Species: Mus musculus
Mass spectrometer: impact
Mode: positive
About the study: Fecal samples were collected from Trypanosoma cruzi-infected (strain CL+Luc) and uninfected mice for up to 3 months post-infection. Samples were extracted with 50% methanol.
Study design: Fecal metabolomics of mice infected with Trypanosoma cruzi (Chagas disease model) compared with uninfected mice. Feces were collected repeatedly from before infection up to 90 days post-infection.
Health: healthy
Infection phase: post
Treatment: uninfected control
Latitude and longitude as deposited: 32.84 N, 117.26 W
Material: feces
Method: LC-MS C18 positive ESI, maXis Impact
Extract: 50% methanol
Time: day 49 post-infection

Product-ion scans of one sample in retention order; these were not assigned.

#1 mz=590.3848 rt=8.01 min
{"x": [590.3823,588.3931,587.4196,587.3914,555.8792,555.3808,554.8736,554.3739,532.6873,526.3449,519.3163,505.3357,463.2861,461.2687,460.8148,447.2960,403.2235,390.2555,389.2425,371.2459,345.1856,331.2090,313.1985,219.1626,193.1201,175.1371,157.1091,132.0769,131.0761,117.0957,115.0773],
 "h": [100,1,1,1,3,7,25,37,1,2,2,1,2,2,1,2,2,2,1,1,1,1,2,1,2,3,1,2,9,4,1]}

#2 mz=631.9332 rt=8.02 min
{"x": [630.3896,629.4368,628.9224,628.4259,607.3682,606.4079,605.9188,605.4144,549.3353,505.3425,491.2826,447.2953,433.2407,389.2522,375.2015,331.2262,313.1999,233.1771,186.1310,175.1363,161.0853,157.1269,157.1078,137.1098,117.0966,115.0802,103.0442,87.0488,59.0558],
 "h": [16,29,18,44,48,18,54,77,38,21,34,32,46,34,55,23,28,44,19,59,32,26,19,16,100,27,65,19,15]}

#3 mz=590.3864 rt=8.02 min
{"x": [590.3829,588.6786,588.3751,587.3986,555.8818,555.3757,554.8732,554.3738,554.2832,533.3577,532.6998,519.3126,505.3408,461.2749,449.2945,447.3012,429.2873,403.2285,396.0874,389.2521,345.1934,331.2148,313.2046,233.1798,175.1371,131.0750,117.0960,99.0897],
 "h": [100,2,2,2,3,9,23,34,1,1,1,1,1,2,1,2,1,2,1,3,2,3,2,2,3,7,5,1]}

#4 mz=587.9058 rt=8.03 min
{"x": [555.3814,554.8776,554.8211,554.3752,505.3371,461.2761,447.2935,389.2532,331.2204,313.2016,175.1358,131.0743,117.0980],
 "h": [16,67,6,100,5,6,12,7,6,8,14,31,27]}

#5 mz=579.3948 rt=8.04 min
{"x": [577.7025,577.3683,576.8846,576.3820,519.3181,461.2722,389.2482,345.1809,339.2921,327.1747,233.1767,189.1084,175.1345,157.1304,145.0900,131.0740,117.0944,103.0795],
 "h": [68,100,11,8,7,6,5,5,5,5,6,5,12,5,8,29,9,5]}

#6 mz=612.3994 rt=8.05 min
{"x": [612.3972,609.4221,609.3639,584.3981,583.8990,583.3947,576.3922,563.3351,505.2995,447.2907,447.2699,389.2160,331.1736,255.1634,233.1776,215.1476,186.1266,175.1377,157.1071,117.0953,117.0584,115.0809,108.0922,87.0489],
 "h": [100,1,1,1,2,2,1,1,1,1,1,1,1,1,1,1,1,2,1,2,2,1,2,1]}

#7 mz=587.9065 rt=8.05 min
{"x": [585.4117,563.3644,563.0366,555.3710,554.8745,554.3743,389.2517,175.1425,131.0751,117.0939,108.0902,103.0803,99.0858,87.0493],
 "h": [6,7,8,8,48,100,9,9,41,20,6,8,7,7]}

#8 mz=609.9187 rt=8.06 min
{"x": [608.3789,607.3918,607.0537,606.9212,606.7241,584.4026,583.9003,583.4030,576.3849,564.3486,505.3203,447.2917,447.2601,390.2115,389.2159,291.2181,233.1783,175.1329,157.1275,131.0725,117.0967,117.0611,108.0919,99.0843],
 "h": [32,42,58,31,99,36,71,100,40,30,36,42,35,28,96,29,39,48,45,52,76,30,36,42]}

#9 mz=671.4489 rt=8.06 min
{"x": [671.4435,668.4180,667.9099,634.9135,634.4127,611.4059,611.0615,565.3577,461.2786,175.1348,133.0905,131.0750,117.0964,99.0853],
 "h": [100,6,9,12,15,5,4,5,5,4,4,23,11,7]}

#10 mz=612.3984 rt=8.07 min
{"x": [612.3978,595.3434,584.4047,583.8973,583.3980,576.4004,563.3432,505.2977,448.2549,447.2572,429.2942,389.2180,371.2433,371.2040,331.2158,331.1717,291.2170,279.2388,233.1779,186.1223,184.0723,175.1373,157.1276,157.1089,131.0748,118.1006,117.0966,117.0585,108.0903,101.0984,99.0857],
 "h": [100,1,1,2,4,1,1,2,1,2,1,2,1,1,1,1,1,1,1,1,1,2,1,1,1,1,2,2,1,1,1]}

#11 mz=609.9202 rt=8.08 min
{"x": [607.3979,606.4114,584.4019,583.8993,583.3900,576.3880,574.3875,563.3370,506.3077,505.3044,447.2943,447.2594,389.2544,389.2171,331.2122,331.1766,233.1781,175.1382,157.1088,131.0753,117.0941,117.0599,115.0803,99.0851,87.0508],
 "h": [21,21,35,43,100,19,12,25,12,27,32,30,25,34,16,19,29,35,22,15,71,37,19,14,15]}

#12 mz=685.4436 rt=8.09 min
{"x": [685.4450,683.4820,683.4366,683.3875,682.4477,650.4099,649.9382,649.4374,625.3998,189.1142,175.1350,133.0938,131.0743,117.0946,103.0818,87.0500],
 "h": [100,6,6,4,4,4,12,17,4,3,4,3,23,12,5,3]}

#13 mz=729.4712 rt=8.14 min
{"x": [729.4705,726.4859,700.9721,700.4700,682.4023,681.3981,623.3630,621.4161,565.3201,507.2821,505.3382,487.3213,449.2380,447.2990,389.2519,371.2439,333.1521,331.2146,313.2028,255.1611,233.1768,215.1484,186.1275,175.1375,157.1277,157.1058,117.0966,115.0827,103.0432,99.0856,87.0491],
 "h": [100,1,1,1,1,3,1,1,2,1,2,1,2,3,3,1,1,1,2,1,3,1,4,5,2,2,8,2,2,1,1]}

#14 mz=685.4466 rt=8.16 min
{"x": [685.4447,657.4421,656.9449,656.4456,652.4102,651.3944,593.3511,545.3677,536.3149,535.3122,505.3390,477.2664,447.2922,419.2287,389.2530,371.2494,361.1859,331.2094,313.1984,303.1426,233.1793,186.1274,175.1382,157.1229,157.1070,131.0713,117.0955,115.0788,108.0912,103.0454,99.0862,81.0369],
 "h": [100,1,2,1,1,2,2,1,1,2,1,2,1,2,2,1,2,1,1,1,2,2,3,2,2,1,7,1,1,2,1,1]}

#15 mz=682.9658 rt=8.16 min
{"x": [679.9529,679.4609,656.9492,656.4316,652.3945,651.3951,597.9485,593.3537,535.3080,505.3388,477.2715,447.2937,419.2285,389.2505,361.1803,331.2128,313.1978,291.2199,233.1797,215.1482,205.1121,201.1143,186.1267,176.1395,175.1372,172.0926,165.0773,157.1255,157.1084,147.0713,131.0745,117.0952,115.0801,103.0444,99.0867,87.0501],
 "h": [12,26,15,21,14,27,18,21,24,12,37,27,26,25,28,17,18,14,45,16,18,13,16,13,40,14,13,22,25,16,13,100,20,45,24,16]}

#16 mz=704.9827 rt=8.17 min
{"x": [703.4315,701.9655,701.4611,696.4261,695.4223,679.4554,678.9602,678.4502,637.3821,579.3360,521.2954,463.2508,447.2945,405.2107,389.2552,371.2404,347.1695,331.2101,313.2008,291.2236,289.1330,233.1801,194.1085,186.1289,175.1371,165.0878,163.1016,157.1239,157.1080,131.0743,117.0954,115.0795,108.0919,103.0440,99.0858,87.0485],
 "h": [25,25,55,21,45,18,19,16,36,22,32,25,24,33,35,20,27,20,18,15,12,46,16,44,88,15,24,30,38,12,100,32,14,36,22,17]}

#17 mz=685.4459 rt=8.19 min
{"x": [685.4453,656.9396,656.4415,651.3924,593.3486,563.3801,535.3090,505.3363,477.2702,419.2271,389.2558,371.2397,362.1822,361.1833,343.1789,331.2073,313.2007,233.1776,215.1520,205.1082,186.1278,175.1372,157.1087,147.0686,131.0726,117.0957,115.0801,108.0897,103.0455,99.0860,87.0492,81.0353],
 "h": [100,1,1,3,1,1,2,1,2,2,2,1,1,2,1,1,1,2,1,1,2,3,2,1,1,4,1,1,1,1,1,1]}

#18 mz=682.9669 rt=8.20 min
{"x": [680.4583,679.9623,679.4558,656.9440,656.4381,652.3971,651.3907,597.9487,593.3534,563.3782,536.3163,535.3109,505.3379,477.2666,447.2950,419.2260,389.2507,371.2401,361.1863,331.2091,313.2003,303.1405,291.2236,233.1797,205.1100,186.1283,175.1377,172.0953,157.1246,157.1074,147.0701,117.0957,103.0448,99.0863,87.0488,81.0355],
 "h": [13,12,38,17,14,15,37,11,24,11,12,22,12,26,19,28,45,9,32,15,20,10,17,33,18,19,49,11,20,37,18,100,30,26,15,9]}

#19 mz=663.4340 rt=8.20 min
{"x": [663.4317,661.4641,661.4178,635.4334,634.9213,634.4314,608.3762,607.3559,549.3237,505.3392,493.2865,492.2835,491.2808,447.2943,433.2432,429.2790,389.2518,375.2032,371.2369,331.2118,313.1961,291.2252,255.1587,233.1800,186.1272,175.1369,161.0867,157.1094,117.0960,115.0819,103.0445,99.0837,87.0502],
 "h": [100,1,1,1,1,2,1,1,2,1,1,1,2,2,2,1,2,1,1,1,1,1,1,1,1,5,1,1,3,1,2,1,1]}

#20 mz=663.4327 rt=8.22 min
{"x": [663.4325,661.4565,635.4301,634.9286,634.4296,607.3677,550.3365,549.3273,505.3362,491.2802,447.2984,433.2439,429.2950,389.2538,376.2101,375.2003,371.2302,332.2175,331.2147,317.1563,313.2007,255.1608,233.1776,186.1290,179.1016,175.1372,161.0807,157.1260,131.0744,118.0993,117.0956,115.0794,108.0918,103.0449,87.0490,81.0387],
 "h": [100,2,1,1,2,2,1,2,1,2,2,2,1,1,1,2,1,1,1,1,2,1,2,1,1,4,1,1,1,1,4,1,1,2,1,1]}

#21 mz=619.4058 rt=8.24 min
{"x": [619.4047,617.4372,617.3984,616.3777,584.9028,584.3922,583.8945,583.3953,558.0287,540.0052,461.2744,403.2266,389.2541,338.2429,337.2369,307.2256,279.2295,247.1565,175.1391,157.1311,131.0752,117.0969],
 "h": [100,3,2,2,3,6,20,31,2,4,4,2,3,4,13,3,3,2,2,2,5,3]}

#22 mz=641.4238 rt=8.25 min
{"x": [641.4194,621.3831,613.4025,612.9202,612.4179,582.0524,581.7259,581.3853,563.3442,505.2989,447.2842,389.2568,389.2148,313.2007,233.1790,186.1272,175.1374,157.1273,157.1058,133.0894,131.0754,117.0956,117.0588,115.0789,81.0377],
 "h": [100,2,1,2,3,1,2,3,1,3,2,1,3,1,2,2,4,2,1,1,2,3,3,2,1]}

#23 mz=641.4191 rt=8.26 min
{"x": [641.4191,623.3878,622.3963,621.3932,613.4221,612.9182,612.4174,603.4041,586.0447,581.3901,564.3438,563.3377,506.3000,505.3328,505.3016,447.2553,419.2612,389.2454,389.2147,331.1730,313.2043,255.1626,234.1863,233.1752,175.1375,157.1080,118.0636,117.0956,117.0611,115.0799,108.0890,99.0868,87.0501,81.0366],
 "h": [100,1,1,1,1,3,5,1,1,1,1,2,1,1,2,4,1,2,2,2,1,1,1,1,4,2,1,6,2,1,1,2,1,1]}

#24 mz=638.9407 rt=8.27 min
{"x": [637.3895,636.3967,636.0627,635.4076,622.3925,621.3853,613.4193,612.9156,612.4152,582.0522,563.3472,505.3401,505.3009,487.3344,448.2565,447.2948,447.2540,389.2198,371.2451,331.2131,331.1761,313.2001,255.1649,233.1779,186.1302,175.1391,175.1008,157.1270,157.1078,117.0947,117.0595,115.0809,99.0859],
 "h": [20,25,25,31,19,40,35,47,95,17,36,36,36,17,18,37,75,55,21,43,17,30,24,75,45,59,18,37,49,100,38,20,29]}

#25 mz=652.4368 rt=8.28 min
{"x": [650.7377,650.4235,650.0703,649.9045,649.4080,648.9053,612.9244,591.3898,549.3197,491.2851,433.2469,375.2002,361.2271,175.1371,157.1275,117.0952,115.0801,108.0931,103.0421,99.0851],
 "h": [33,90,50,36,87,41,31,35,29,40,29,30,40,91,58,100,34,25,52,39]}

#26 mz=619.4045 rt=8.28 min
{"x": [619.4069,617.4513,584.3964,583.9019,583.3939,540.0082,487.2850,337.2320,307.2289,279.2360,175.1349,131.0731,117.0961,108.0926,99.0837,87.0504,81.0369,59.0572],
 "h": [100,10,12,19,23,13,5,8,5,5,6,8,14,6,6,10,5,5]}

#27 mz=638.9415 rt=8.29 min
{"x": [637.3804,635.9351,635.7298,635.4217,622.3817,621.3844,612.9208,612.4176,581.3821,564.3461,563.3388,545.3737,506.3160,505.2986,447.2587,389.2507,389.2169,371.2148,331.2151,331.1707,329.1969,313.2031,255.1596,233.1795,186.1281,175.1370,175.1003,157.1252,157.1074,137.1105,117.0960,117.0598,115.0782,108.0917,99.0858,87.0511],
 "h": [20,21,17,42,22,36,61,100,15,20,35,15,16,41,67,48,55,17,20,14,16,16,34,61,21,72,19,27,18,18,99,33,28,18,28,14]}

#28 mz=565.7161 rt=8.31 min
{"x": [563.3792,562.3654,520.3262,505.3387,491.3126,447.2950,437.2404,429.2862,389.2531,371.2387,353.6947,331.2152,253.2156,235.2077,145.0926,139.1154,119.0909,117.0977],
 "h": [59,27,23,24,27,32,30,22,61,31,23,30,37,31,100,24,23,24]}

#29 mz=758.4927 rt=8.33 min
{"x": [758.4922,756.5137,739.4462,713.9568,683.4154,682.4081,681.4070,623.3681,565.3230,563.3820,507.2769,505.3369,487.3217,450.2381,449.2366,447.2937,391.1983,389.2556,371.2427,333.1514,331.2121,313.1991,245.1422,233.1778,215.1479,186.1274,175.1364,158.0795,157.1098,131.0744,117.0959,115.0794,103.0421,99.0845,87.0505,81.0387],
 "h": [100,1,2,3,1,1,3,1,3,1,1,2,1,1,2,2,3,4,1,2,2,1,1,3,1,3,7,3,3,1,7,2,1,3,1,1]}

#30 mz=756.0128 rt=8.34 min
{"x": [753.4978,753.0081,752.5078,751.9974,739.4414,729.4891,713.9562,712.9565,711.9601,682.4109,681.4044,623.3608,565.3168,563.3817,507.2796,505.3364,449.2281,447.2936,391.1976,389.2551,333.1613,313.2029,235.1206,233.1759,215.1488,186.1314,175.1373,158.0772,157.1257,133.0918,117.0963,115.0801,108.0904,103.0438,99.0850,87.0490],
 "h": [17,45,82,22,23,21,22,21,100,17,20,23,17,13,22,20,20,13,23,22,12,13,22,17,13,25,89,12,31,19,84,20,18,26,14,23]}

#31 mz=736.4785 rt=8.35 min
{"x": [736.4786,707.9723,707.4761,696.4320,695.4213,638.3864,637.3841,580.3381,579.3375,563.3646,545.3627,521.2985,505.3374,463.2538,447.2945,405.2072,389.2538,331.2139,313.2011,255.1587,244.1698,233.1801,215.1516,197.1174,186.1283,177.1181,175.1373,165.0867,157.1261,157.1070,117.0960,108.0901,103.0435,99.0853,87.0486,81.0374],
 "h": [100,1,1,1,3,1,2,1,2,1,1,1,1,2,3,2,3,1,2,1,1,2,1,1,2,1,5,1,1,2,7,1,2,2,2,1]}

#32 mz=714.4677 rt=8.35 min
{"x": [714.4654,710.4335,709.4368,652.3785,651.3938,621.4162,593.3594,563.3785,536.3098,535.3105,505.3397,478.2633,477.2661,447.2951,420.2341,419.2274,389.2503,361.1829,331.2092,313.2033,255.1603,233.1784,215.1476,186.1293,175.1373,172.0967,157.1262,157.1106,147.0685,137.1115,131.0744,117.0949,115.0803,108.0897,103.0437,99.0862],
 "h": [100,1,2,1,3,1,1,1,1,2,1,1,2,3,1,2,2,1,1,2,1,2,1,3,4,1,1,1,1,1,1,4,1,1,2,2]}

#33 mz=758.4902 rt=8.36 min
{"x": [758.4932,756.5229,739.4426,729.4955,713.9571,682.4094,681.4050,623.3660,621.4244,565.3152,563.3760,507.2822,449.2380,447.2979,429.2791,391.1944,389.2507,371.2418,333.1532,331.2134,313.2047,235.1199,233.1790,186.1254,177.1164,175.1362,158.0755,157.1243,157.1084,133.0910,131.0737,117.0957,115.0804,103.0430,99.0857,87.0496],
 "h": [100,1,3,1,5,2,3,4,1,2,1,2,1,4,1,2,3,1,2,1,1,1,2,2,1,5,2,2,2,2,2,8,1,1,3,1]}

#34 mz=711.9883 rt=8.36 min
{"x": [710.4393,709.4418,708.4661,685.9662,685.4606,652.3802,651.3962,593.3547,535.3080,505.3334,478.2675,477.2666,448.2938,447.2927,419.2275,389.2561,371.2411,361.1881,331.2129,313.2056,291.2134,233.1783,215.1493,205.1103,201.1173,186.1280,175.1371,172.0947,157.1257,157.1068,147.0681,117.0955,115.0808,108.0909,103.0424,99.0860],
 "h": [23,39,36,24,22,11,36,37,23,16,13,30,12,41,36,36,13,25,20,24,15,45,18,16,13,33,92,18,35,20,19,100,24,24,31,15]}

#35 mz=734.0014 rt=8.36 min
{"x": [730.9824,730.4923,707.9766,707.4853,696.4284,695.4183,637.3853,621.4150,580.3393,579.3445,522.2968,521.2946,505.3329,464.2519,463.2536,447.2961,405.2121,389.2500,347.1707,331.2099,313.1997,291.2204,233.1792,215.1525,186.1284,175.1369,163.1005,157.1250,157.1073,137.1098,117.0951,115.0809,103.0443,99.0860,87.0500,81.0361],
 "h": [15,75,17,17,15,26,23,12,17,20,12,16,27,13,24,30,14,28,14,24,30,15,34,16,32,100,12,35,28,15,68,14,30,21,17,15]}

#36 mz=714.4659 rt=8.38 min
{"x": [714.4659,710.4313,709.4370,685.4646,652.3974,651.3997,594.3563,593.3551,535.3087,505.3314,503.3184,477.2705,447.2935,419.2274,389.2535,371.2429,361.1780,331.2153,313.2017,291.2187,255.1603,233.1780,215.1469,205.1100,186.1289,175.1364,172.0903,157.1259,157.1081,131.0776,117.0954,115.0797,103.0443,99.0867,87.0499,81.0368],
 "h": [100,1,2,1,1,2,1,2,2,1,1,2,2,2,3,1,1,1,2,1,1,2,1,1,2,3,1,2,2,1,7,1,2,1,1,1]}

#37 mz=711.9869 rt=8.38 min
{"x": [710.4380,709.4415,709.1193,708.4828,685.9647,685.4649,651.3939,593.3525,563.3779,535.3076,505.3371,478.2718,477.2653,447.2949,419.2233,390.2567,389.2530,371.2432,361.1815,331.2114,313.2021,291.2194,263.1527,255.1587,233.1790,205.1113,186.1280,175.1361,157.1273,157.1065,147.0689,117.0953,115.0795,108.0914,103.0443,99.0859],
 "h": [21,48,22,32,12,22,34,43,18,21,17,15,31,33,29,12,32,12,28,21,15,14,14,23,45,18,30,67,31,28,20,100,22,12,29,49]}

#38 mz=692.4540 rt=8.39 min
{"x": [692.4520,689.4461,665.4067,663.4544,661.4464,635.0942,607.3696,603.4045,563.3752,549.3223,545.3624,506.3383,505.3300,492.2845,491.2801,448.3029,447.2925,433.2427,389.2580,376.2034,375.2012,331.2132,313.2012,291.2180,255.1611,233.1783,219.1277,215.1483,186.1282,175.1380,161.0855,157.1124,117.0955,115.0798,103.0447,87.0499],
 "h": [100,1,2,1,1,1,2,1,1,2,1,1,1,1,1,1,2,2,1,1,2,1,2,1,1,3,1,1,2,3,1,2,5,1,2,1]}

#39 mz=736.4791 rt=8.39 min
{"x": [736.4783,733.4882,707.9810,695.4188,638.3860,637.3796,579.3373,563.3811,521.2899,505.3249,463.2474,447.2963,405.2100,389.2501,371.2393,347.1689,313.2049,255.1577,233.1794,215.1500,186.1295,175.1373,163.0983,157.1268,157.1068,133.0885,131.0761,117.0957,115.0805,108.0926,103.0455,99.0858,87.0486,81.0364],
 "h": [100,1,2,3,1,4,3,1,3,1,1,4,2,3,2,2,2,1,2,1,3,8,1,4,4,2,2,6,2,1,2,2,2,1]}

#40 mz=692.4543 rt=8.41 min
{"x": [692.4529,689.4637,689.4299,665.4130,663.9572,663.4544,607.3646,563.3797,550.3221,549.3292,505.3360,492.2956,491.2780,448.2988,447.2941,433.2443,389.2533,375.2027,371.2403,331.2144,317.1580,313.2036,233.1754,186.1284,179.0980,175.1365,161.0864,157.1268,157.1059,133.0903,117.0959,115.0791,103.0429,99.0861],
 "h": [100,1,1,2,1,1,2,1,1,2,1,1,2,1,2,2,3,2,1,1,1,1,2,2,1,4,1,2,1,1,5,1,2,1]}
